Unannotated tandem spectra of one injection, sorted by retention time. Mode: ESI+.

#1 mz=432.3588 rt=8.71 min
peak_mz | INTENSITY [%]
119.116 | 1
121.131 | 1
131.119 | 2
143.122 | 1
145.138 | 1
147.154 | 2
171.162 | 2
189.210 | 2
202.098 | 28
203.098 | 4
215.239 | 1
239.150 | 1
255.128 | 3
259.159 | 1
265.259 | 1
270.137 | 1
270.177 | 38
271.183 | 5
272.177 | 2
307.299 | 1
319.330 | 1
321.340 | 2
432.359 | 100

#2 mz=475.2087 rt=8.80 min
peak_mz | INTENSITY [%]
86.095 | 10
87.100 | 2
95.085 | 2
97.099 | 3
134.059 | 2
161.148 | 2
185.096 | 2
194.116 | 2
199.148 | 2
223.114 | 2
227.175 | 6
229.092 | 3
243.024 | 3
243.103 | 2
245.130 | 2
251.065 | 5
271.098 | 5
291.145 | 2
299.091 | 2
339.155 | 3
349.209 | 2
351.286 | 4
458.268 | 2
472.357 | 2
473.248 | 5
473.278 | 4
473.353 | 3
475.208 | 100

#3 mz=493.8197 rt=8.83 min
peak_mz | INTENSITY [%]
181.087 | 3
196.112 | 5
220.111 | 12
234.126 | 16
235.134 | 15
250.159 | 100
251.162 | 18
252.173 | 23
493.821 | 56

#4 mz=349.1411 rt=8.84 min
peak_mz | INTENSITY [%]
93.071 | 2
107.085 | 3
142.155 | 2
159.029 | 2
159.119 | 2
166.082 | 1
173.057 | 3
179.139 | 2
181.105 | 1
205.065 | 1
209.080 | 2
215.032 | 2
227.068 | 2
230.091 | 2
248.037 | 2
250.066 | 2
270.092 | 1
275.166 | 2
296.966 | 1
317.183 | 4
317.684 | 2
318.189 | 3
329.162 | 1
331.136 | 2
333.209 | 1
347.145 | 2
347.250 | 4
349.142 | 100

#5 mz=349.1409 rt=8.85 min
peak_mz | INTENSITY [%]
105.069 | 1
107.972 | 2
109.098 | 2
131.090 | 1
147.119 | 2
156.146 | 2
178.885 | 1
179.145 | 2
187.052 | 1
226.062 | 2
237.109 | 1
245.085 | 3
257.749 | 1
276.204 | 1
277.081 | 2
279.150 | 1
298.197 | 2
301.115 | 1
305.247 | 2
309.139 | 2
313.142 | 4
317.177 | 3
329.211 | 2
331.256 | 2
335.246 | 1
347.208 | 2
347.260 | 5
349.142 | 100

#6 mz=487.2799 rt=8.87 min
peak_mz | INTENSITY [%]
97.099 | 2
148.997 | 36
167.010 | 3
175.039 | 3
197.112 | 2
220.110 | 4
227.072 | 9
229.084 | 6
230.055 | 2
230.094 | 3
234.128 | 14
235.133 | 8
245.081 | 15
250.158 | 24
259.096 | 24
260.112 | 2
264.049 | 3
313.147 | 5
319.109 | 4
329.140 | 20
339.289 | 14
340.291 | 4
375.174 | 10
376.180 | 3
431.232 | 11
432.235 | 3
485.266 | 5
487.281 | 100

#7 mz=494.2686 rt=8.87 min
peak_mz | INTENSITY [%]
168.080 | 3
175.038 | 4
180.079 | 4
181.087 | 10
194.097 | 4
196.113 | 16
198.127 | 5
220.111 | 14
227.070 | 7
234.126 | 21
235.134 | 17
236.138 | 4
245.080 | 13
246.083 | 3
250.158 | 100
251.161 | 17
252.174 | 54
253.179 | 11
329.139 | 13
330.139 | 4

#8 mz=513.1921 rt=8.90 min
peak_mz | INTENSITY [%]
189.052 | 15
198.094 | 17
203.066 | 23
225.054 | 15
227.067 | 26
229.084 | 19
245.080 | 42
250.162 | 16
251.063 | 14
252.167 | 20
259.040 | 50
259.094 | 62
260.045 | 14
260.101 | 15
268.167 | 16
281.076 | 38
282.086 | 15
284.162 | 18
313.137 | 16
329.138 | 17
411.125 | 38
412.125 | 19
510.255 | 17
510.304 | 17
510.337 | 20
511.245 | 41
511.334 | 21
513.193 | 100

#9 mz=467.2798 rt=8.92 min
peak_mz | INTENSITY [%]
109.102 | 4
183.041 | 16
187.074 | 5
201.052 | 5
211.073 | 5
229.086 | 80
230.091 | 11
247.097 | 17
250.159 | 7
339.290 | 100
340.294 | 25
447.287 | 6
449.269 | 47
450.271 | 13
451.276 | 3

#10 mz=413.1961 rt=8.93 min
peak_mz | INTENSITY [%]
85.065 | 7
114.091 | 3
153.085 | 3
165.079 | 5
173.060 | 3
185.114 | 3
199.067 | 3
201.051 | 4
203.034 | 5
213.058 | 4
228.077 | 5
245.081 | 10
255.065 | 100
256.069 | 18
273.074 | 50
311.130 | 68
312.135 | 10
313.134 | 6
324.146 | 5
329.140 | 68
330.139 | 18
331.140 | 3
339.170 | 3
390.135 | 3
411.200 | 7
411.237 | 3
411.292 | 4
413.198 | 19

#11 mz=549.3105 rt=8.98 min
peak_mz | INTENSITY [%]
168.080 | 11
180.080 | 6
181.088 | 17
182.095 | 5
183.104 | 9
184.108 | 3
195.102 | 5
196.111 | 38
197.116 | 4
220.113 | 12
234.124 | 13
235.134 | 26
236.141 | 6
248.145 | 9
250.159 | 35
251.163 | 8
252.174 | 100
253.179 | 8
266.153 | 76
267.158 | 21
268.169 | 25
269.172 | 6
313.143 | 4
443.260 | 4
479.271 | 6
531.303 | 6
532.305 | 5
549.315 | 6

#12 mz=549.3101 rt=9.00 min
peak_mz | INTENSITY [%]
168.081 | 10
180.081 | 12
181.087 | 26
182.095 | 13
183.104 | 12
195.102 | 7
196.112 | 44
197.116 | 5
220.111 | 18
222.128 | 5
234.127 | 32
235.135 | 23
236.139 | 10
237.149 | 5
248.141 | 10
250.159 | 58
251.165 | 7
252.175 | 100
253.177 | 9
257.080 | 5
266.154 | 90
267.158 | 24
268.170 | 44
269.174 | 11
313.144 | 10
377.198 | 7
461.254 | 5
549.310 | 8

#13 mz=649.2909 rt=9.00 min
peak_mz | INTENSITY [%]
121.028 | 12
181.087 | 11
189.053 | 9
196.113 | 19
201.056 | 7
214.124 | 16
259.097 | 7
264.135 | 6
265.143 | 9
266.153 | 20
267.053 | 7
280.168 | 18
284.052 | 11
302.177 | 7
310.070 | 13
310.109 | 48
313.144 | 8
325.098 | 11
327.158 | 9
338.102 | 80
339.102 | 14
340.118 | 51
390.098 | 12
420.143 | 14
573.221 | 6
603.246 | 11
604.252 | 13
649.289 | 100

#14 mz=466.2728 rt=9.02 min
peak_mz | INTENSITY [%]
127.016 | 4
155.010 | 12
183.041 | 45
194.094 | 4
196.109 | 4
201.049 | 4
220.111 | 16
221.116 | 5
225.043 | 5
229.080 | 3
234.127 | 17
235.134 | 20
250.158 | 100
251.162 | 22
252.170 | 5
300.137 | 16
339.289 | 42
340.293 | 11
447.284 | 9
464.317 | 7
466.273 | 16

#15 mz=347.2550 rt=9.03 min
peak_mz | INTENSITY [%]
81.029 | 10
89.005 | 8
109.099 | 5
125.022 | 3
125.059 | 5
131.082 | 3
143.015 | 22
143.080 | 4
144.019 | 3
148.072 | 3
161.134 | 5
163.145 | 6
165.090 | 4
171.107 | 4
177.015 | 3
179.139 | 3
183.113 | 3
203.181 | 3
243.168 | 18
244.182 | 6
285.010 | 3
289.251 | 4
297.211 | 4
329.211 | 11
333.248 | 3
339.228 | 3
345.242 | 25
347.255 | 100

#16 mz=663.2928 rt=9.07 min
peak_mz | INTENSITY [%]
163.145 | 2
181.091 | 2
203.031 | 3
229.088 | 4
239.238 | 2
241.044 | 2
257.079 | 2
259.092 | 4
265.080 | 2
267.061 | 7
280.131 | 2
313.275 | 9
314.280 | 2
319.094 | 3
331.224 | 3
333.251 | 3
334.117 | 6
335.124 | 16
336.133 | 4
345.241 | 4
396.247 | 2
403.189 | 22
404.195 | 8
536.180 | 3
593.220 | 6
660.356 | 2
661.303 | 2
663.292 | 100

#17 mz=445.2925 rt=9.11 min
peak_mz | INTENSITY [%]
81.030 | 2
81.068 | 2
83.085 | 2
98.983 | 1
125.057 | 2
135.115 | 2
145.102 | 2
155.009 | 6
159.116 | 2
161.133 | 3
181.086 | 8
183.041 | 11
196.113 | 1
201.161 | 1
229.087 | 3
300.086 | 2
306.122 | 1
314.147 | 2
319.097 | 2
334.119 | 15
335.125 | 20
336.125 | 5
343.225 | 26
344.224 | 6
403.188 | 39
404.192 | 13
443.355 | 6
445.294 | 100

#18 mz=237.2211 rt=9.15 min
peak_mz | INTENSITY [%]
81.067 | 22
83.087 | 16
85.063 | 9
85.105 | 10
95.087 | 13
107.065 | 6
107.083 | 10
111.077 | 7
111.113 | 9
121.104 | 5
135.116 | 36
165.069 | 11
166.061 | 8
169.083 | 8
191.029 | 7
193.045 | 3
194.042 | 8
196.025 | 10
212.006 | 9
214.083 | 6
219.169 | 8
219.208 | 35
220.214 | 21
221.110 | 5
230.991 | 9
235.140 | 7
237.222 | 100

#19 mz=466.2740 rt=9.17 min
peak_mz | INTENSITY [%]
119.083 | 5
155.011 | 11
182.094 | 6
183.043 | 24
196.112 | 13
220.112 | 12
229.088 | 22
234.127 | 14
235.135 | 21
241.124 | 5
250.158 | 88
251.163 | 17
252.173 | 41
253.184 | 10
257.082 | 6
313.139 | 12
316.204 | 14
330.147 | 5
339.289 | 31
340.293 | 8
385.080 | 5
394.174 | 13
408.206 | 8
410.217 | 5
429.685 | 5
463.328 | 5
464.254 | 8
466.273 | 100

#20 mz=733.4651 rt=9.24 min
peak_mz | INTENSITY [%]
319.095 | 5
334.119 | 20
335.125 | 46
336.128 | 10
349.142 | 4
353.268 | 14
354.273 | 3
403.189 | 100
404.191 | 30
405.193 | 6
531.789 | 4
731.436 | 17

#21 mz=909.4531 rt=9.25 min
peak_mz | INTENSITY [%]
319.098 | 3
334.118 | 24
335.124 | 51
336.129 | 7
403.188 | 100
404.192 | 28
405.195 | 3
415.152 | 5
529.255 | 20
530.261 | 6

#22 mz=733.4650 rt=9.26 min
peak_mz | INTENSITY [%]
121.100 | 5
161.129 | 7
175.111 | 7
191.035 | 5
203.032 | 7
215.031 | 6
229.083 | 5
231.064 | 8
243.065 | 8
250.161 | 27
259.097 | 16
269.129 | 5
273.054 | 5
313.144 | 21
329.139 | 10
334.118 | 23
335.128 | 46
336.132 | 18
349.145 | 23
349.272 | 7
350.147 | 26
353.265 | 9
403.188 | 100
404.194 | 34
405.187 | 7
730.376 | 5
731.366 | 6
731.441 | 21

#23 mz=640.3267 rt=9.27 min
peak_mz | INTENSITY [%]
121.028 | 14
150.055 | 11
151.057 | 5
161.133 | 5
163.147 | 5
166.050 | 93
167.053 | 10
175.039 | 17
187.042 | 9
203.070 | 66
204.074 | 11
234.112 | 5
245.080 | 9
257.044 | 6
257.081 | 9
271.060 | 5
271.096 | 4
313.113 | 4
313.143 | 25
314.147 | 4
328.191 | 9
381.207 | 7
396.254 | 100
397.258 | 28
398.256 | 4
555.206 | 7
573.212 | 9
640.329 | 70

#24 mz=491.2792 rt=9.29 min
peak_mz | INTENSITY [%]
196.111 | 4
220.111 | 10
234.128 | 16
235.134 | 16
236.138 | 3
250.159 | 100
251.162 | 19
252.175 | 12
257.080 | 5
271.095 | 4
313.143 | 33
314.148 | 6

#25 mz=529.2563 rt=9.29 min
peak_mz | INTENSITY [%]
121.029 | 5
169.122 | 5
181.085 | 6
195.072 | 6
198.090 | 6
218.125 | 21
219.135 | 5
229.089 | 5
235.130 | 6
236.144 | 5
264.133 | 5
267.153 | 6
268.165 | 7
277.180 | 6
313.135 | 8
333.105 | 10
334.123 | 6
334.214 | 5
335.093 | 5
335.125 | 5
354.134 | 8
415.150 | 19
416.152 | 11
458.218 | 12
471.218 | 6
527.247 | 8
527.343 | 7
529.255 | 100

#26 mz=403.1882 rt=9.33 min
peak_mz | INTENSITY [%]
334.118 | 60
335.125 | 100
336.130 | 15
403.189 | 71

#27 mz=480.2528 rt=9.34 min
peak_mz | INTENSITY [%]
168.080 | 4
180.080 | 8
181.087 | 19
182.095 | 7
183.103 | 4
184.112 | 6
194.094 | 4
195.104 | 5
196.111 | 35
197.115 | 10
213.056 | 5
220.112 | 3
250.159 | 12
251.066 | 3
252.175 | 100
253.177 | 29
262.160 | 3
318.222 | 6
353.306 | 5
368.131 | 5
424.190 | 27
425.194 | 9
478.238 | 4
480.252 | 32

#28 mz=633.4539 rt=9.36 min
peak_mz | INTENSITY [%]
107.084 | 1
121.027 | 1
163.145 | 1
187.075 | 1
196.113 | 1
217.121 | 1
226.123 | 1
241.050 | 1
251.068 | 1
257.077 | 2
334.120 | 6
335.126 | 11
336.128 | 2
379.282 | 1
390.206 | 1
403.188 | 26
404.193 | 8
405.186 | 2
595.388 | 1
631.384 | 1
633.453 | 100

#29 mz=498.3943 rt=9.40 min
peak_mz | INTENSITY [%]
175.150 | 3
184.112 | 19
185.118 | 6
187.147 | 4
194.094 | 4
215.032 | 6
224.146 | 5
243.102 | 3
245.081 | 5
252.177 | 5
257.080 | 20
259.094 | 7
271.094 | 14
313.144 | 100
314.147 | 22
315.150 | 4
324.118 | 3
439.361 | 3
440.184 | 11
441.183 | 5
496.250 | 19
498.396 | 92

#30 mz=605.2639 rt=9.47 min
peak_mz | INTENSITY [%]
234.127 | 4
242.044 | 4
250.159 | 8
267.051 | 5
280.059 | 8
281.078 | 4
310.072 | 10
310.107 | 66
311.110 | 12
338.102 | 100
339.105 | 19
340.116 | 14
345.237 | 4
349.139 | 8
379.286 | 6
503.196 | 3
547.226 | 3
587.255 | 15
588.254 | 7
589.268 | 7
605.264 | 100

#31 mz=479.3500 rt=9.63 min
peak_mz | INTENSITY [%]
181.088 | 1
183.042 | 2
196.114 | 1
213.057 | 1
220.118 | 1
229.048 | 1
234.128 | 1
235.131 | 1
250.159 | 5
251.069 | 5
251.166 | 1
252.174 | 2
253.178 | 1
316.203 | 1
353.307 | 2
354.308 | 1
379.301 | 1
397.304 | 1
407.292 | 4
408.301 | 1
463.349 | 1
477.348 | 1
479.351 | 100

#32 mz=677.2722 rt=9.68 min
peak_mz | INTENSITY [%]
403.188 | 100
404.191 | 29
405.200 | 5
677.273 | 58

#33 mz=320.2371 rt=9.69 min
peak_mz | INTENSITY [%]
117.071 | 7
155.071 | 7
167.073 | 15
168.080 | 6
170.097 | 15
180.081 | 11
181.089 | 17
182.096 | 26
183.100 | 6
184.112 | 20
194.100 | 7
196.111 | 23
201.167 | 7
209.130 | 6
226.159 | 5
236.142 | 17
238.160 | 9
250.158 | 13
251.170 | 9
252.175 | 100
253.178 | 17
259.094 | 11
264.176 | 11
265.178 | 6
273.256 | 5
281.079 | 20
299.098 | 7
320.235 | 42

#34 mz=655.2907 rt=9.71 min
peak_mz | INTENSITY [%]
181.088 | 5
203.069 | 5
205.051 | 11
214.120 | 11
217.047 | 7
233.082 | 100
234.086 | 8
257.077 | 7
269.078 | 8
275.093 | 43
276.092 | 10
283.097 | 5
284.162 | 9
287.094 | 6
297.108 | 5
301.143 | 7
302.174 | 5
311.114 | 5
313.141 | 10
325.147 | 7
327.163 | 6
353.211 | 6
381.206 | 37
403.186 | 15
427.226 | 32
429.232 | 7
652.319 | 6
653.364 | 4

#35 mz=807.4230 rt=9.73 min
peak_mz | INTENSITY [%]
189.054 | 5
403.188 | 54
404.191 | 14
405.241 | 7
427.224 | 100
428.228 | 33
429.232 | 4

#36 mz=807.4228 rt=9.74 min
peak_mz | INTENSITY [%]
189.055 | 7
250.155 | 4
335.125 | 4
349.142 | 3
403.188 | 56
404.191 | 17
405.242 | 4
427.223 | 100
428.228 | 30
429.229 | 4

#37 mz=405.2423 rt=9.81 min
peak_mz | INTENSITY [%]
81.069 | 9
95.085 | 5
121.100 | 6
131.048 | 25
149.133 | 7
159.043 | 12
161.133 | 5
163.148 | 30
175.037 | 7
187.038 | 7
189.054 | 100
190.058 | 12
199.039 | 9
203.069 | 26
204.073 | 5
229.086 | 9
243.102 | 25
255.102 | 85
256.106 | 16
267.101 | 6
269.118 | 51
270.121 | 8
271.131 | 5
281.117 | 17
283.131 | 5
295.134 | 10
323.166 | 5
405.242 | 28

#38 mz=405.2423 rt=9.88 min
peak_mz | INTENSITY [%]
81.070 | 23
107.084 | 12
131.046 | 16
159.045 | 11
161.136 | 12
163.145 | 34
189.055 | 74
190.059 | 16
199.039 | 24
203.070 | 20
229.085 | 22
243.100 | 19
255.102 | 100
256.109 | 22
257.118 | 12
269.117 | 49
270.121 | 11
271.133 | 13
273.060 | 11
281.117 | 42
283.135 | 14
334.118 | 40
335.125 | 64
336.124 | 17
379.703 | 11
380.213 | 11
403.187 | 68
405.239 | 34

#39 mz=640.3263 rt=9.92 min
peak_mz | INTENSITY [%]
121.028 | 23
150.054 | 9
161.132 | 6
163.147 | 3
166.050 | 42
167.053 | 4
175.039 | 6
187.040 | 4
203.070 | 46
204.074 | 4
245.079 | 5
257.080 | 5
265.080 | 4
313.144 | 7
328.192 | 10
337.022 | 4
379.255 | 3
381.207 | 4
393.087 | 5
396.253 | 100
397.258 | 27
398.261 | 5
403.189 | 4
581.239 | 10
582.248 | 3
637.303 | 20
638.309 | 8
640.326 | 56

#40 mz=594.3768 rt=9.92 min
peak_mz | INTENSITY [%]
175.040 | 3
196.115 | 2
257.084 | 2
264.137 | 2
273.142 | 2
295.196 | 2
297.700 | 2
313.140 | 3
313.201 | 3
331.213 | 6
345.734 | 2
349.138 | 5
354.210 | 5
381.206 | 6
410.750 | 3
433.240 | 2
445.203 | 2
467.291 | 3
523.837 | 5
524.335 | 2
533.254 | 6
534.256 | 2
551.434 | 2
580.373 | 4
580.882 | 3
591.290 | 3
591.341 | 3
594.377 | 100

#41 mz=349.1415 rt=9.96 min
peak_mz | INTENSITY [%]
85.027 | 2
109.101 | 2
115.076 | 1
123.077 | 2
123.119 | 1
125.057 | 2
152.077 | 1
153.050 | 2
155.088 | 1
170.040 | 1
179.144 | 8
185.118 | 2
193.158 | 2
220.106 | 2
221.080 | 1
227.150 | 2
256.044 | 2
266.144 | 1
275.199 | 2
286.227 | 1
303.121 | 1
304.269 | 2
315.148 | 2
336.186 | 2
347.150 | 2
347.244 | 2
347.304 | 2
349.142 | 100

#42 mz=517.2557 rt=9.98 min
peak_mz | INTENSITY [%]
81.068 | 2
131.091 | 2
139.015 | 3
182.097 | 2
196.114 | 2
196.137 | 2
198.128 | 2
203.109 | 2
217.050 | 3
220.109 | 3
234.127 | 6
235.136 | 6
236.134 | 2
237.154 | 3
250.158 | 29
251.164 | 4
259.097 | 15
265.093 | 2
266.152 | 6
268.166 | 3
313.151 | 2
400.276 | 8
415.189 | 4
433.199 | 3
514.233 | 6
515.238 | 5
515.394 | 3
517.257 | 100

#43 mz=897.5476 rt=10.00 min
peak_mz | INTENSITY [%]
403.282 | 100
404.285 | 23
405.288 | 5
514.233 | 3
517.255 | 58
518.259 | 17

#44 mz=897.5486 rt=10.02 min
peak_mz | INTENSITY [%]
137.101 | 3
167.068 | 4
181.086 | 4
189.054 | 4
191.105 | 3
220.112 | 3
229.074 | 4
233.108 | 5
245.085 | 5
250.157 | 20
251.155 | 5
265.083 | 4
278.099 | 3
294.065 | 4
313.142 | 4
403.190 | 4
403.280 | 100
404.282 | 24
478.228 | 3
487.741 | 5
501.256 | 4
516.265 | 6
517.253 | 75
518.256 | 26
519.269 | 6
523.140 | 4
590.374 | 4
607.245 | 5

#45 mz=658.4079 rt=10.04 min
peak_mz | INTENSITY [%]
168.079 | 5
180.079 | 8
181.087 | 28
182.091 | 5
194.094 | 3
196.111 | 18
224.107 | 7
250.156 | 3
266.151 | 8
284.165 | 3
306.145 | 42
307.147 | 13
375.251 | 30
376.251 | 8
403.189 | 14
403.282 | 28
404.207 | 4
404.282 | 4
495.152 | 5
496.149 | 7
595.173 | 9
596.166 | 19
597.166 | 6
655.393 | 3
656.185 | 10
656.318 | 3
656.399 | 5
658.410 | 100

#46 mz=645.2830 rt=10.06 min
peak_mz | INTENSITY [%]
211.145 | 5
217.123 | 9
229.082 | 10
245.076 | 7
250.168 | 5
255.059 | 5
264.138 | 5
265.083 | 67
266.086 | 11
267.128 | 6
272.104 | 7
310.105 | 15
314.150 | 9
334.110 | 8
351.262 | 7
366.106 | 12
403.185 | 5
403.289 | 21
404.168 | 6
480.309 | 5
561.157 | 7
576.177 | 7
577.182 | 15
577.218 | 6
578.170 | 7
642.459 | 5
643.356 | 7
645.283 | 100

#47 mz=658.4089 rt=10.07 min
peak_mz | INTENSITY [%]
168.080 | 1
180.081 | 3
181.087 | 14
184.112 | 2
196.112 | 13
197.114 | 3
212.108 | 2
214.125 | 3
266.154 | 7
267.160 | 2
284.167 | 6
302.179 | 6
306.146 | 30
307.150 | 6
351.155 | 2
375.251 | 22
376.253 | 8
403.186 | 7
403.285 | 10
404.286 | 4
419.217 | 5
435.217 | 1
596.172 | 2
597.164 | 2
655.284 | 6
656.281 | 3
656.389 | 3
658.408 | 100

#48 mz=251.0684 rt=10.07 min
peak_mz | INTENSITY [%]
81.000 | 16
105.031 | 15
106.064 | 11
112.990 | 8
137.056 | 12
146.064 | 13
146.092 | 10
153.066 | 11
158.094 | 14
168.081 | 12
181.091 | 28
182.098 | 10
185.124 | 15
191.074 | 12
192.082 | 12
195.064 | 37
195.100 | 13
196.113 | 13
213.056 | 11
216.081 | 12
219.101 | 9
219.129 | 12
220.110 | 20
223.135 | 12
234.128 | 100
235.132 | 35
237.152 | 10
251.067 | 79

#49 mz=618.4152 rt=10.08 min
peak_mz | INTENSITY [%]
79.053 | 16
121.102 | 15
161.134 | 16
168.083 | 24
181.090 | 40
196.112 | 65
201.050 | 16
203.034 | 30
217.117 | 15
219.099 | 15
227.073 | 14
228.037 | 14
229.053 | 14
232.107 | 14
236.145 | 15
238.162 | 28
252.175 | 29
257.080 | 27
266.155 | 100
267.163 | 18
298.070 | 19
314.149 | 14
326.137 | 50
354.137 | 78
403.186 | 24
487.142 | 40
555.229 | 23
615.418 | 17

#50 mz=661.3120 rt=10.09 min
peak_mz | INTENSITY [%]
181.088 | 8
194.100 | 3
196.113 | 15
224.106 | 4
265.083 | 10
266.153 | 13
267.154 | 4
313.136 | 4
351.157 | 48
352.160 | 10
381.208 | 20
403.191 | 9
419.219 | 96
420.224 | 25
421.224 | 4
658.406 | 6
658.442 | 4
659.300 | 4
659.435 | 5
661.312 | 100

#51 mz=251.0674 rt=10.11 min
peak_mz | INTENSITY [%]
83.086 | 13
109.093 | 9
115.068 | 12
116.970 | 12
134.056 | 7
143.070 | 11
158.106 | 9
161.097 | 16
166.085 | 9
167.075 | 10
168.078 | 13
179.085 | 12
180.082 | 29
181.085 | 32
195.013 | 9
195.061 | 44
196.109 | 40
208.112 | 8
215.115 | 14
219.128 | 15
220.106 | 18
227.143 | 14
231.164 | 11
234.130 | 44
235.143 | 24
236.142 | 21
249.083 | 8
251.070 | 100

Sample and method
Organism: Citrus sinensis
Mass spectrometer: maXis 4G
Preparation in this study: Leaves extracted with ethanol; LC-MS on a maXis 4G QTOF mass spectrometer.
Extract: ethanol
Method: maXis 4G LC-MS
Material: leaf
Dataset: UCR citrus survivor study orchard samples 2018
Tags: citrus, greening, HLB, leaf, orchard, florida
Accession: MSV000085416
